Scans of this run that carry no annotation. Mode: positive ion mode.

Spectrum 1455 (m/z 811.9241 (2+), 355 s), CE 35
308.248[26]; 666.405[127]; 680.279[504]; 681.050[169]; 723.073[191]; 723.960[30]; 728.139[65]; 736.761[999]; 737.500[432]; 788.497[239]; 789.446[35]; 793.645[76]; 794.462[46]; 802.183[105]; 995.470[28]; 1065.484[47]; 1066.509[87]; 1164.665[103]; 1165.582[151]; 1166.564[59]; 1222.592[70]; 1223.581[49]

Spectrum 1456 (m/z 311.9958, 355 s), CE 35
176.999[63]; 179.108[27]; 182.111[22]; 204.053[200]; 204.976[23]; 206.072[84]; 208.167[30]; 209.107[28]; 210.100[61]; 211.040[66]; 218.066[17]; 227.120[19]; 242.083[24]; 245.156[47]; 246.078[550]; 247.102[170]; 248.091[282]; 249.134[59]; 269.079[39]; 269.991[542]; 283.115[149]; 284.004[999]

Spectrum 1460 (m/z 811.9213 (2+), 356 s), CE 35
308.287[29]; 665.828[38]; 666.605[123]; 680.256[514]; 681.036[208]; 723.032[173]; 728.048[71]; 736.800[999]; 737.541[455]; 788.423[179]; 789.120[84]; 793.339[39]; 794.015[86]; 802.208[93]; 995.435[35]; 1065.475[33]; 1066.497[77]; 1164.633[86]; 1165.546[164]; 1166.521[69]; 1222.573[72]; 1223.566[39]

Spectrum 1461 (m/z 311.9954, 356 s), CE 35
177.009[50]; 179.005[26]; 180.061[11]; 182.114[19]; 204.055[189]; 205.251[18]; 206.088[98]; 208.110[18]; 209.076[29]; 210.027[52]; 211.133[53]; 226.945[14]; 241.914[35]; 243.947[10]; 246.026[552]; 247.075[106]; 248.069[262]; 249.126[33]; 268.989[18]; 269.942[503]; 283.926[999]

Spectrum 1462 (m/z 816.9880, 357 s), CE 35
242.078[79]; 244.155[40]; 344.063[74]; 345.289[38]; 346.058[139]; 347.021[24]; 347.988[59]; 437.958[271]; 439.153[171]; 439.979[999]; 441.079[201]; 442.023[439]; 456.672[26]; 457.518[51]; 531.995[45]; 533.196[28]; 534.023[141]; 535.055[45]; 536.032[50]; 619.087[52]; 619.965[24]; 621.096[23]

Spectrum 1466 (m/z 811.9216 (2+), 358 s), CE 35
308.210[41]; 666.565[169]; 680.228[509]; 680.962[316]; 682.026[37]; 723.062[183]; 728.657[63]; 736.762[999]; 737.560[551]; 788.584[298]; 789.575[40]; 793.727[119]; 802.347[68]; 995.432[47]; 1065.466[63]; 1066.470[67]; 1067.462[39]; 1164.476[90]; 1165.520[177]; 1166.508[96]; 1222.611[77]; 1223.651[47]

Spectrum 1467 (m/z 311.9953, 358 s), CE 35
177.042[54]; 179.076[35]; 180.113[17]; 182.134[22]; 204.050[194]; 205.043[26]; 206.033[110]; 208.078[23]; 209.081[41]; 210.117[65]; 211.203[59]; 218.105[16]; 226.948[25]; 241.983[26]; 245.257[66]; 246.044[624]; 247.011[176]; 248.011[300]; 249.105[39]; 269.841[610]; 283.017[139]; 284.010[999]

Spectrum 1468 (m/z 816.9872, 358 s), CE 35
242.169[79]; 244.141[42]; 344.107[109]; 345.016[37]; 345.977[214]; 348.042[65]; 437.988[364]; 439.013[117]; 439.962[999]; 440.976[210]; 441.976[482]; 455.379[30]; 457.537[55]; 458.708[36]; 531.898[35]; 533.000[39]; 533.920[122]; 534.891[44]; 535.982[59]; 619.199[56]; 621.088[32]; 723.053[38]

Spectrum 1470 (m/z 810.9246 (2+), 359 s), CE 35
308.253[42]; 666.107[254]; 680.034[896]; 680.903[109]; 722.664[242]; 723.549[50]; 727.589[75]; 728.405[43]; 736.336[999]; 737.011[791]; 788.146[300]; 789.014[60]; 792.761[59]; 793.606[129]; 801.472[52]; 994.534[61]; 1065.381[119]; 1066.437[40]; 1164.505[251]; 1165.496[149]; 1221.561[109]; 1222.641[72]

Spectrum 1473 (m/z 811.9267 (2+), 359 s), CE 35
308.189[35]; 666.419[156]; 680.249[462]; 681.026[187]; 722.851[140]; 723.603[59]; 728.438[40]; 736.806[999]; 737.498[399]; 788.572[254]; 789.585[41]; 793.619[130]; 801.838[50]; 802.562[72]; 995.456[41]; 1065.443[43]; 1066.464[90]; 1164.738[104]; 1165.621[180]; 1166.617[65]; 1222.541[76]; 1223.543[33]

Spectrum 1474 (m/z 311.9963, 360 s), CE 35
177.028[59]; 179.049[29]; 182.110[26]; 203.932[197]; 204.929[21]; 206.012[88]; 208.181[30]; 209.118[49]; 210.079[64]; 211.120[65]; 227.142[19]; 241.944[30]; 245.110[55]; 246.076[605]; 247.067[183]; 248.050[326]; 249.103[41]; 269.147[71]; 269.961[464]; 282.214[24]; 283.156[199]; 284.043[999]

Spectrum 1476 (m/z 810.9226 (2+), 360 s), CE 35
308.242[40]; 538.253[33]; 665.813[132]; 666.490[126]; 680.050[673]; 680.930[100]; 722.560[182]; 727.536[35]; 728.311[57]; 736.442[999]; 737.080[513]; 788.168[281]; 793.137[86]; 793.842[40]; 994.530[48]; 1065.477[104]; 1066.421[58]; 1164.522[280]; 1165.547[111]; 1166.628[42]; 1221.566[107]; 1222.707[67]

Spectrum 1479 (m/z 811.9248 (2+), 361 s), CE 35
666.201[135]; 667.113[33]; 680.417[699]; 681.482[90]; 723.004[123]; 728.120[85]; 736.529[312]; 737.175[999]; 788.293[117]; 789.044[124]; 793.686[110]; 794.585[39]; 801.871[39]; 802.473[78]; 995.535[50]; 1065.649[44]; 1066.545[79]; 1164.577[88]; 1165.573[183]; 1166.661[68]; 1221.477[37]; 1222.535[65]

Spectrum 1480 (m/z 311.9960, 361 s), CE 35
177.102[50]; 179.102[31]; 182.036[22]; 203.943[207]; 206.015[87]; 208.073[24]; 209.097[30]; 210.050[55]; 211.066[50]; 218.034[18]; 226.942[17]; 241.894[24]; 245.240[50]; 246.074[581]; 247.076[130]; 248.112[332]; 249.133[34]; 269.223[48]; 269.947[546]; 281.957[17]; 283.126[117]; 283.990[999]

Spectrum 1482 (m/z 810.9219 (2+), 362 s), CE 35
308.223[25]; 665.805[67]; 666.588[93]; 680.081[521]; 680.995[59]; 722.333[84]; 723.063[82]; 727.709[41]; 736.612[999]; 737.480[92]; 787.824[96]; 788.636[110]; 793.125[74]; 794.138[38]; 801.623[23]; 994.520[37]; 1065.521[87]; 1066.506[28]; 1164.491[143]; 1165.502[95]; 1221.596[68]; 1222.595[46]

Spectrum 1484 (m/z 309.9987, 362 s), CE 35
175.077[29]; 177.093[61]; 180.097[21]; 202.021[96]; 203.046[11]; 203.997[177]; 208.106[43]; 209.071[54]; 210.053[32]; 211.116[25]; 218.141[12]; 224.971[20]; 239.987[29]; 242.052[11]; 244.046[288]; 245.198[68]; 246.059[573]; 247.119[69]; 267.884[486]; 281.978[999]

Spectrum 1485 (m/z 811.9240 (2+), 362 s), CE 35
666.503[152]; 680.243[537]; 681.027[222]; 723.057[160]; 728.155[69]; 736.768[999]; 737.553[484]; 788.560[265]; 793.317[52]; 794.078[89]; 802.357[113]; 994.521[31]; 995.480[43]; 1065.414[47]; 1066.450[81]; 1067.528[29]; 1164.579[78]; 1165.553[217]; 1166.600[66]; 1221.603[47]; 1222.607[89]; 1223.502[35]

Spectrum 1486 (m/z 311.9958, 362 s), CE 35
177.076[58]; 179.081[31]; 182.004[23]; 203.966[206]; 205.981[112]; 208.091[28]; 209.124[30]; 210.141[70]; 211.162[58]; 218.022[16]; 219.986[13]; 227.087[27]; 241.924[30]; 244.006[12]; 246.021[629]; 247.050[142]; 248.028[290]; 249.094[35]; 269.951[511]; 282.055[17]; 283.097[89]; 284.032[999]

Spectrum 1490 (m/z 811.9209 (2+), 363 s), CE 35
666.309[98]; 667.228[37]; 680.300[352]; 681.035[182]; 723.072[164]; 728.461[40]; 737.002[999]; 737.998[105]; 788.610[182]; 789.649[32]; 793.717[72]; 794.436[32]; 802.603[52]; 995.431[32]; 1065.571[32]; 1066.593[57]; 1164.665[69]; 1165.553[151]; 1166.552[49]; 1221.552[29]; 1222.500[62]; 1223.536[33]

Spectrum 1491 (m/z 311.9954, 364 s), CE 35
177.029[43]; 179.084[25]; 182.031[19]; 203.965[163]; 204.983[11]; 206.000[86]; 208.040[16]; 209.015[28]; 210.027[56]; 211.048[57]; 218.133[13]; 226.957[17]; 241.931[33]; 244.037[14]; 245.004[13]; 246.076[501]; 247.083[100]; 248.134[290]; 249.007[28]; 269.968[469]; 283.992[999]

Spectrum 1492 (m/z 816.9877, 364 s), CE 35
242.142[61]; 244.190[40]; 344.043[82]; 345.948[150]; 346.911[30]; 348.088[58]; 437.940[302]; 438.946[129]; 439.990[999]; 441.061[217]; 441.989[437]; 443.026[54]; 455.436[20]; 458.897[24]; 531.972[27]; 533.317[43]; 534.089[114]; 535.042[51]; 536.043[70]; 619.101[48]; 621.149[39]; 722.836[26]

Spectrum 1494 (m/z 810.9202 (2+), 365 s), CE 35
538.266[25]; 666.173[128]; 679.811[245]; 680.427[271]; 722.354[76]; 723.088[83]; 727.927[63]; 736.531[999]; 737.406[140]; 787.954[135]; 788.559[76]; 792.714[28]; 793.519[96]; 801.590[27]; 994.547[31]; 1065.497[102]; 1066.548[58]; 1164.572[155]; 1165.577[94]; 1166.541[35]; 1221.520[87]; 1222.556[29]

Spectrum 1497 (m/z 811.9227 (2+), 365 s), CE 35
666.196[117]; 666.973[38]; 680.434[521]; 681.557[61]; 722.994[151]; 727.845[30]; 736.432[168]; 737.082[999]; 738.135[83]; 788.261[138]; 788.896[98]; 793.681[84]; 794.545[36]; 801.873[38]; 802.578[53]; 1065.530[29]; 1066.493[69]; 1164.569[78]; 1165.574[152]; 1166.575[57]; 1222.611[54]; 1223.536[27]

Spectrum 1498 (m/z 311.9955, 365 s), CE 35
176.979[48]; 179.008[26]; 182.197[15]; 203.120[17]; 204.050[177]; 205.263[17]; 206.086[95]; 208.032[24]; 209.029[33]; 210.016[53]; 211.037[62]; 218.095[17]; 227.056[20]; 241.964[23]; 246.056[623]; 247.114[140]; 248.027[314]; 249.037[44]; 268.748[37]; 269.912[554]; 283.168[83]; 284.030[999]

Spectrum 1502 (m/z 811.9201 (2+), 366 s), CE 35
666.244[144]; 667.074[59]; 679.974[177]; 680.605[424]; 681.384[48]; 722.991[171]; 727.830[31]; 728.591[35]; 736.810[999]; 737.506[414]; 788.531[240]; 793.262[47]; 794.039[99]; 802.206[87]; 995.460[36]; 1065.500[42]; 1066.490[74]; 1164.562[71]; 1165.559[206]; 1166.547[61]; 1222.566[88]; 1223.628[37]

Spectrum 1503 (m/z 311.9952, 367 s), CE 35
177.007[70]; 179.033[22]; 203.934[182]; 204.985[34]; 205.950[92]; 208.100[30]; 209.159[32]; 210.079[69]; 211.174[52]; 227.011[23]; 242.050[28]; 245.205[66]; 246.031[567]; 247.003[191]; 248.025[309]; 249.160[44]; 267.874[20]; 269.229[96]; 270.027[473]; 282.052[29]; 283.124[219]; 284.039[999]

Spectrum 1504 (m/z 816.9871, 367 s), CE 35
241.994[71]; 244.097[50]; 342.048[26]; 344.142[127]; 345.015[28]; 345.950[214]; 348.029[71]; 437.940[323]; 439.127[200]; 439.952[999]; 441.015[227]; 441.978[422]; 456.682[26]; 457.519[87]; 458.656[31]; 531.971[29]; 532.832[29]; 533.911[106]; 534.914[43]; 536.040[58]; 619.172[55]; 621.135[33]

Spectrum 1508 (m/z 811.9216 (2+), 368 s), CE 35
666.250[122]; 666.971[52]; 680.268[473]; 681.002[175]; 723.044[172]; 728.547[36]; 736.784[999]; 737.524[412]; 788.436[207]; 789.041[51]; 793.365[43]; 794.167[86]; 802.174[97]; 995.425[38]; 1065.477[30]; 1066.475[83]; 1164.575[82]; 1165.594[186]; 1166.576[57]; 1221.706[36]; 1222.635[64]; 1223.559[31]

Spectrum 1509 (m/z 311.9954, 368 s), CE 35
176.903[45]; 179.073[25]; 182.090[16]; 203.253[20]; 204.082[180]; 205.077[19]; 205.938[86]; 208.007[31]; 209.109[25]; 210.172[45]; 211.144[60]; 226.917[22]; 242.056[23]; 245.246[55]; 246.053[524]; 247.059[150]; 248.042[250]; 249.007[53]; 269.910[514]; 281.996[19]; 283.066[121]; 284.111[999]

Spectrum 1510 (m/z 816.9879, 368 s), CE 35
242.145[77]; 244.152[46]; 260.013[22]; 342.122[35]; 343.954[68]; 346.006[182]; 347.075[23]; 348.124[52]; 437.941[260]; 439.001[135]; 440.007[999]; 441.116[231]; 442.005[480]; 455.415[34]; 456.876[36]; 533.942[166]; 535.000[27]; 536.017[69]; 619.114[72]; 620.067[29]; 621.046[43]; 722.924[42]

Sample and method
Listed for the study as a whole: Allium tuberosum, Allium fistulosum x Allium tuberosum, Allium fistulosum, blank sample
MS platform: LTQ-FT (Thermo Fisher Scientific)
Run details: tissue: leaf; cultivar: Kinumidori; organism: Allium tuberosum
Dataset: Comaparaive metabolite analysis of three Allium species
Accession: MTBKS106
